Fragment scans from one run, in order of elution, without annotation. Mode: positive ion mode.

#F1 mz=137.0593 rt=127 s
over 60%:
137.0615
5 to 25%:
94.0778

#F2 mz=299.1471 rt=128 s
over 60%:
257.2441,297.1314,299.1463
25 to 60%:
86.1003,89.0579,137.1321,167.1012,223.0861,245.1247,253.0720,254.1626,268.2415,271.2574,283.1756

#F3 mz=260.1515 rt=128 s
over 60%:
146.0479,177.0637,260.1488
25 to 60%:
96.0522,109.0965,120.0473,137.0943,165.0534,193.0457,214.1384,217.0472,225.1052,241.1527,242.1697

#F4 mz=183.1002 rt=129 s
over 60%:
183.0969
25 to 60%:
113.9633,159.9739,160.9593
5 to 25%:
123.0771,123.1232,141.9576,148.9625,155.0742,176.9883,178.9747,179.0001

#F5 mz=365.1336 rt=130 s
over 60%:
167.0709
25 to 60%:
98.0937,157.1355,165.1215,167.0308,168.0618,181.0500,183.1418,193.0551,207.0642,251.1480,337.0990,363.1765
5 to 25%:
160.0157

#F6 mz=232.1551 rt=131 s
over 60%:
158.9868,187.0704,205.0734,215.1762,232.1550
25 to 60%:
118.0501,221.0509

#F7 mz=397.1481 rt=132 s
over 60%:
397.1477
25 to 60%:
352.1824,380.1769
5 to 25%:
106.0490,174.0751,191.0482,199.0866,209.0718,218.0700,223.0859,232.0723,359.1558,361.1495,395.1938

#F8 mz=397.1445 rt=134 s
over 60%:
397.1471
5 to 25%:
159.9643,234.0844,241.1369,276.1217,293.1952,296.1274,316.1712,334.1751,337.0567,353.1979,377.0912,380.2311,395.2086

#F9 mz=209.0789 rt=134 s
over 60%:
209.0774
25 to 60%:
162.0086
5 to 25%:
85.0983,95.0574,95.0869,111.0774,151.1055,162.1043,177.0506,178.0629,179.0303,195.0652

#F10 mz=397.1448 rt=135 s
over 60%:
397.1491
5 to 25%:
127.1099,137.0906,139.0455,161.0568,168.0721,237.1348,246.0805,251.1242,274.1104,335.1542,352.1895,379.1886,380.6955

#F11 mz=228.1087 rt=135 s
over 60%:
167.1062
25 to 60%:
83.0829,99.0436,127.1143,139.0465,140.0466,169.0492,181.0797,192.1494,193.1207,209.1106,209.1669,211.1321,212.1049

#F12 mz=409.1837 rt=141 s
over 60%:
409.1782
5 to 25%:
177.0140,178.9743,191.0796,191.1579,213.1111,225.0776,245.1918,249.1118,266.1867,287.1264,311.0992,351.0823,393.1552

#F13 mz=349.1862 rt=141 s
over 60%:
349.1888
25 to 60%:
293.1159
5 to 25%:
188.0757,188.1126,203.0870,219.1092,225.0926,241.1044,269.0443,275.1057,311.1247,317.1390,325.1354,347.1339

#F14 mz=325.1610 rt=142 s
over 60%:
325.1627
25 to 60%:
184.9786
5 to 25%:
95.0465,142.1705,173.0968,209.0787,213.1267,259.1372,270.0773,280.1537,286.2877,297.0797,307.1445,323.1530

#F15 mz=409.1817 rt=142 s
over 60%:
409.1828
5 to 25%:
125.0576,136.0745,139.0542,175.1405,195.0977,228.1215,251.0967,257.1660,276.1161,361.0592,387.0398,394.8694,407.1872

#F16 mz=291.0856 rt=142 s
over 60%:
139.0402
25 to 60%:
116.0700,176.0492,207.0638
5 to 25%:
91.0581,102.0524,107.0813,119.0844,123.0454,175.0993,177.0551,185.1042,255.1385,273.1155

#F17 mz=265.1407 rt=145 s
over 60%:
265.1377
25 to 60%:
249.1102
5 to 25%:
168.0963,171.0486,185.0981,204.0830,206.0867,207.1054,210.1151,229.1249,231.0108,231.1272,249.2138,261.0815

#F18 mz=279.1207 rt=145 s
over 60%:
279.1187
25 to 60%:
120.0760
5 to 25%:
121.0996,129.0970,159.1025,164.0467,165.0558,185.0570,191.0699,197.1491,233.1186,242.1859,257.1514,261.1082

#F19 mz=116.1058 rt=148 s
over 60%:
116.1052
5 to 25%:
116.0482,116.0743

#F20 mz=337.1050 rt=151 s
over 60%:
337.1032
5 to 25%:
110.0729,120.0794,135.0715,165.0193,166.0836,171.1122,172.1127,175.1410,201.0110,231.1204,282.1713,290.1275,320.1801

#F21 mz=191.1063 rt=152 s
over 60%:
149.0594,191.1041
25 to 60%:
131.0479,173.0920
5 to 25%:
162.0983,176.0394

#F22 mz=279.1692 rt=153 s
over 60%:
279.1669
25 to 60%:
86.0955,149.1345,193.0982,243.1584,277.2165
5 to 25%:
167.0915,201.0816,207.1385,211.0706,232.1078,254.1076,260.0942,265.0795

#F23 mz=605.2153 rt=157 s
over 60%:
605.2142
5 to 25%:
120.0802,163.0360,173.0607,187.0694,193.0843,251.1160,259.0816,267.1526,275.1293,281.1315,329.0768,491.2102,602.2622

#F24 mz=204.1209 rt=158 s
over 60%:
158.1166,204.1182
25 to 60%:
159.1206
5 to 25%:
86.0945,97.0635,109.0986,113.0539,129.0932,153.0929,169.0854,185.1183,186.1065

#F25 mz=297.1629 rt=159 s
over 60%:
257.2453,279.1353
25 to 60%:
91.0530,133.0676,165.0532,218.1624,231.0736,237.1613,240.0929,260.1937,263.2460,278.1175,286.0725,295.1449

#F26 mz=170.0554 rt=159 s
over 60%:
170.0578
5 to 25%:
127.0402,151.1097

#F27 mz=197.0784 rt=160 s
over 60%:
197.0809
5 to 25%:
165.0579,179.0710,181.1190
up to 5%:
133.0964

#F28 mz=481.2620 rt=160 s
over 60%:
481.2611
5 to 25%:
137.0589,267.1552,315.1221
up to 5%:
163.0717,221.0509,265.0865,271.0934,282.0951,285.1131,297.1081,309.1296,451.1736,452.1855

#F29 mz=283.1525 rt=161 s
over 60%:
283.1494
25 to 60%:
265.1444
5 to 25%:
95.0490,96.0424,99.0430,123.0444,125.0973,162.1049,205.0876,207.1006,238.0429,243.2301,265.2491,281.1406

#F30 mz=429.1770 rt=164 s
over 60%:
251.1267
25 to 60%:
233.1207,252.1316
5 to 25%:
107.0497,133.0459,151.0371,179.0498,201.0916,210.0878,245.1203,267.1532,271.1095,279.1168,427.2284

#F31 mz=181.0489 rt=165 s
over 60%:
181.0469
up to 5%:
93.0237,123.0415,131.9688,153.0889

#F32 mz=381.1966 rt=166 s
over 60%:
207.0586,363.2000,364.1471
25 to 60%:
149.0939,171.0092,179.0784,181.0455,184.0768,187.1433,215.1384,231.0620,233.1410,345.1794,379.1876

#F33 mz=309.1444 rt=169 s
over 60%:
307.1465
5 to 25%:
121.0424,125.0598,139.0505,211.1371,219.1367,225.1331,234.1167,245.1093,249.1192,251.1237,257.1528,257.1872,292.1938

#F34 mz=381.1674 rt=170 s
over 60%:
249.1147,363.1512
25 to 60%:
181.0554,233.1190,379.2169
5 to 25%:
122.0417,176.1251,179.0786,190.0870,200.0678,211.0995,242.0956,251.1245,338.2027

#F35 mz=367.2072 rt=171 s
over 60%:
367.2040
25 to 60%:
365.1995
5 to 25%:
145.1087,236.1326,348.2039,365.1312
up to 5%:
163.0750,183.0235,247.1254,268.1621,285.1198,331.1629,349.1819,351.1772

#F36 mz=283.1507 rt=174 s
over 60%:
283.1509
25 to 60%:
183.0649,183.1031,197.1581,221.0774,225.1084,237.0291,243.2246,265.1320,266.1420,281.1402
5 to 25%:
184.1015,237.0748,249.1520

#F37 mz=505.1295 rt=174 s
over 60%:
177.1636,209.1554,249.1201,267.1516
25 to 60%:
113.0238,127.0852,133.1103,181.0481,191.1396,235.0841,325.1350,342.1443,351.0840,425.2623

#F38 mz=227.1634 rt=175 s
over 60%:
209.1518,227.1660
25 to 60%:
127.1115,191.1425
5 to 25%:
99.0469,109.1009,123.0786,127.0749,149.1300,151.1108,167.1474,169.1216,173.1309,210.1532

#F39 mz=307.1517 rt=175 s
over 60%:
307.1490
5 to 25%:
168.0687,196.9964,291.1526
up to 5%:
139.0451,201.0569,210.9823,234.0841,281.0307,288.1051,289.0270,289.1646,299.1737,305.1235

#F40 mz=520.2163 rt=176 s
over 60%:
445.1814
25 to 60%:
267.1564,275.1296,293.1372,446.1819
5 to 25%:
165.0477,247.1320,257.1091,258.1241,276.1326,294.1364,304.0795,447.1823,447.2147

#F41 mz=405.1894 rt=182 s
over 60%:
167.0680,405.1952
25 to 60%:
163.0728
5 to 25%:
185.0437,198.0957,207.0950,238.1134,245.0918,251.0902,355.1487,369.2292,387.1754,389.2197,403.2556

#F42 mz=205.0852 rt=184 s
over 60%:
173.0573,205.0830
25 to 60%:
145.0658,190.0600
5 to 25%:
115.0519,115.9611,125.0977,146.0686,147.0411,155.0585,159.1082,169.1222,181.9464
up to 5%:
121.0633

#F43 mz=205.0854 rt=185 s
over 60%:
173.0555,205.0833
25 to 60%:
145.0674,189.1123,190.0646
5 to 25%:
127.0474,127.0712,155.0552,171.1012,175.0669,188.0685,191.0651

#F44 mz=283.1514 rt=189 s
over 60%:
283.1507
5 to 25%:
93.0680,99.0439,109.0642,145.0971,159.0815,177.1565,183.1042,184.1113,193.1133,201.1628,233.2302,281.1384,281.1622

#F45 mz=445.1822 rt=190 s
over 60%:
445.1783
25 to 60%:
166.0842,213.1525,233.1201,330.1796,443.1940
5 to 25%:
107.0836,231.1671,249.1522,267.1507,364.1764,366.1579,391.2451,443.2439

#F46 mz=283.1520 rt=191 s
over 60%:
283.1485
5 to 25%:
99.0433,135.1128,161.1328,179.0756,200.1402,201.0963,213.1058,213.1858,243.2267,247.1355,253.0825,265.1797,281.1728

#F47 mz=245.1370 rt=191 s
over 60%:
97.0663,107.0487,139.1118,168.0982,173.0927,198.1879,227.1186,228.1255
25 to 60%:
125.0929,135.1186,163.1086,182.1211,189.1123,209.1109

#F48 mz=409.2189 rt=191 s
over 60%:
409.2219
25 to 60%:
183.0988,407.1998
5 to 25%:
149.0600,173.0997,233.1104,247.1345,259.0444,336.1869,348.1521,353.2154,357.1599,392.2122,407.1605

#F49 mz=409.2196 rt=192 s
over 60%:
409.2185
5 to 25%:
139.0529,143.1070,151.0703,192.0805,193.1187,228.0970,232.1028,239.0859,243.0767,247.1144,264.2066,384.0317,407.2055

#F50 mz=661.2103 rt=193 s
over 60%:
181.0469
25 to 60%:
199.0602,301.1039,319.1270
5 to 25%:
161.0609,163.0759,169.1143,177.0465,187.0746,208.1088,273.1156,343.0958,355.1369,545.1861

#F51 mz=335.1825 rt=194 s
over 60%:
335.1823
5 to 25%:
99.0837,139.1225,151.0964,176.0671,190.1584,210.1074,221.1484,233.1199,275.1996,277.1423,290.1676,295.1320,333.2087

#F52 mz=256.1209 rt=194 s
over 60%:
109.0980,111.1223,200.1682,220.2129,237.2205
25 to 60%:
93.0713,141.0937,169.1248,176.1189,181.1607,209.1879,239.1241,239.1924,241.1364

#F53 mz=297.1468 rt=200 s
over 60%:
279.1414,297.1449
25 to 60%:
133.0619,199.0742,237.0902,295.1654
5 to 25%:
99.0503,107.0435,109.1033,137.0983,163.0795,173.0982,211.0818,257.2447

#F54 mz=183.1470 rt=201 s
over 60%:
100.0749,123.0822,161.0947,165.0889,166.0968,170.0564
25 to 60%:
97.9672,183.1444

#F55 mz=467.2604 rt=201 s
over 60%:
465.2416,467.2618
5 to 25%:
95.0812,127.0826,189.0874,190.0568,207.0978,223.0978,237.1138,259.1304,265.1395,293.2140,449.2012,463.0991

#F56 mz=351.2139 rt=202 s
over 60%:
351.2123
5 to 25%:
333.2012
up to 5%:
99.0436,124.1227,149.0903,167.0693,211.1272,231.1213,273.1468,307.1832,315.1831,334.2069,349.1606,349.1991

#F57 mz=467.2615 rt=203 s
over 60%:
465.2484,467.2552
25 to 60%:
465.2104
5 to 25%:
155.1012,160.9812,169.0474,172.0803,205.0442,211.1341,228.1592,251.1714,325.0713,351.1991,447.2612

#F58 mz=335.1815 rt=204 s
over 60%:
335.1845
5 to 25%:
95.0460,99.0260,150.0302,171.0873,176.0768,183.2052,235.1318,258.1559,295.1561,318.1505,319.2892,326.1635,333.1678

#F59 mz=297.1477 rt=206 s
over 60%:
211.0760,279.1399
25 to 60%:
199.0762,212.0833,237.0868,257.2462,280.1376,297.1443
5 to 25%:
99.0468,133.0649,225.0880,255.2382,295.1516,295.1964

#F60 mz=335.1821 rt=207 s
over 60%:
335.1793
5 to 25%:
98.9813,103.0508,110.0376,123.0782,137.0606,179.0887,181.0492,189.0895,263.1840,275.1256,296.1760,301.2028,333.1549

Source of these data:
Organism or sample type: Homo sapiens
MS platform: maXis
Preparation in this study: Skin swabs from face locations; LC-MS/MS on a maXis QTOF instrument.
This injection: time: day 1, 0 hours after first use; treatment: Colgate facial cleanser; material: facial skin swab
Data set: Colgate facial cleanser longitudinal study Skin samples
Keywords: Facial cleanser, skin, temporal
MassIVE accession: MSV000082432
